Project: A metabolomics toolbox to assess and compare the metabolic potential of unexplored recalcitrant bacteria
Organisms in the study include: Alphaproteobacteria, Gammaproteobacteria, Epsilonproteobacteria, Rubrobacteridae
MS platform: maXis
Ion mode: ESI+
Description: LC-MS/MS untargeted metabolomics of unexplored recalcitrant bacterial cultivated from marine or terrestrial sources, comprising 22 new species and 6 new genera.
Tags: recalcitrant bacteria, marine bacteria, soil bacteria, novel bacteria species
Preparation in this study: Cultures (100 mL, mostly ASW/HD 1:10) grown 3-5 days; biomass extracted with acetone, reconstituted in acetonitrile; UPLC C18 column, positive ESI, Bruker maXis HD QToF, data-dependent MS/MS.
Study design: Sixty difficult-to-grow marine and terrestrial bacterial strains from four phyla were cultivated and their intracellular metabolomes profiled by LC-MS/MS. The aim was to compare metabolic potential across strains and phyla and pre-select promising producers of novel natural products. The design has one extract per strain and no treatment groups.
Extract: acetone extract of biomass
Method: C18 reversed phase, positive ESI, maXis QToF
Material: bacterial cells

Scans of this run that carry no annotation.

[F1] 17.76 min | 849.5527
105.070;5 551.303;12 849.554;999

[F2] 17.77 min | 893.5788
105.070;16 133.087;7 595.329;8 596.334;5
893.581;999

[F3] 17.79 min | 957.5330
95.047;11 98.034;18 111.042;38 112.049;25
126.065;11 127.037;24 139.073;20 140.081;14
142.060;29 155.068;39 156.075;22 170.093;10
171.063;42 183.099;20 199.095;50 200.102;12
215.090;26 227.125;16 243.121;69 259.116;25
271.151;25 287.147;33 303.142;20 315.179;20
325.274;22 331.173;53 347.168;28 375.201;11
391.194;19 419.226;35 435.220;24 479.246;15
507.280;24 893.581;19 955.587;19 957.534;999

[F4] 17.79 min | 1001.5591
95.048;14 98.034;15 111.042;30 112.050;19
125.058;20 126.065;15 127.037;29 139.073;13
142.060;23 155.068;37 156.076;22 171.064;34
183.100;17 186.087;17 199.095;74 200.102;17
215.090;32 227.126;25 243.121;43 257.138;13
259.117;18 271.152;46 287.147;76 303.143;32
331.174;21 347.168;20 375.198;48 391.195;30
419.225;14 435.221;31 463.253;28 479.246;25
551.304;19 567.301;23 999.609;13 1001.560;999

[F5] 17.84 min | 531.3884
89.060;12 105.071;48 497.319;11 531.387;999

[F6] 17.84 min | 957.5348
83.010;14 95.047;16 98.034;29 111.042;40
112.050;30 126.066;21 127.037;23 139.074;15
140.083;11 142.060;25 155.068;54 156.076;20
170.091;11 171.064;42 183.099;14 186.088;10
199.095;52 215.090;27 227.127;16 243.121;66
257.137;10 259.117;31 271.153;26 287.148;35
303.143;15 331.174;56 347.168;21 375.201;18
391.195;22 419.226;23 435.220;26 463.251;10
479.247;11 507.279;24 523.274;16 957.534;999

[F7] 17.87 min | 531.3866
105.070;23 497.322;24 531.389;999

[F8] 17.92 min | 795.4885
795.489;999 795.546;455

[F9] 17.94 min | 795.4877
795.487;999 795.544;435

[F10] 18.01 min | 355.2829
61.010;5 355.284;999

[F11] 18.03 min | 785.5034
507.277;6 785.503;999

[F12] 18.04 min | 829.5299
551.306;5 829.530;999

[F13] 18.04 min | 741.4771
741.477;999

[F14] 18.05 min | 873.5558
595.332;11 667.353;5 873.556;999

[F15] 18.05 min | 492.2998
89.060;14 93.071;5 133.087;14 153.128;14
177.112;6 305.249;19 492.300;999

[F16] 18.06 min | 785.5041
785.505;999

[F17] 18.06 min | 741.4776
741.477;999

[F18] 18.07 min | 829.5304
551.304;8 829.530;999

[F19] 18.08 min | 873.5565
595.330;9 667.352;6 873.556;999

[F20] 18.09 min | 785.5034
507.279;6 785.504;999

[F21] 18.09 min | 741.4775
741.478;999

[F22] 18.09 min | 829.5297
551.305;8 829.530;999

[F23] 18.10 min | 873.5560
595.330;8 873.556;999

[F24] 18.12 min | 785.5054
507.279;5 579.299;5 785.505;999

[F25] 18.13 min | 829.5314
551.306;9 829.531;999

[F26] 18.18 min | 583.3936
514.312;47 514.818;48 580.853;569 581.355;348
581.858;124 583.394;999

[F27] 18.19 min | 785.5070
507.280;5 785.504;999

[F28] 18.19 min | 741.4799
741.478;999

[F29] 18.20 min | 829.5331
551.305;7 829.530;999

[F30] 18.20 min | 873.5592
595.330;6 871.574;5 873.557;999
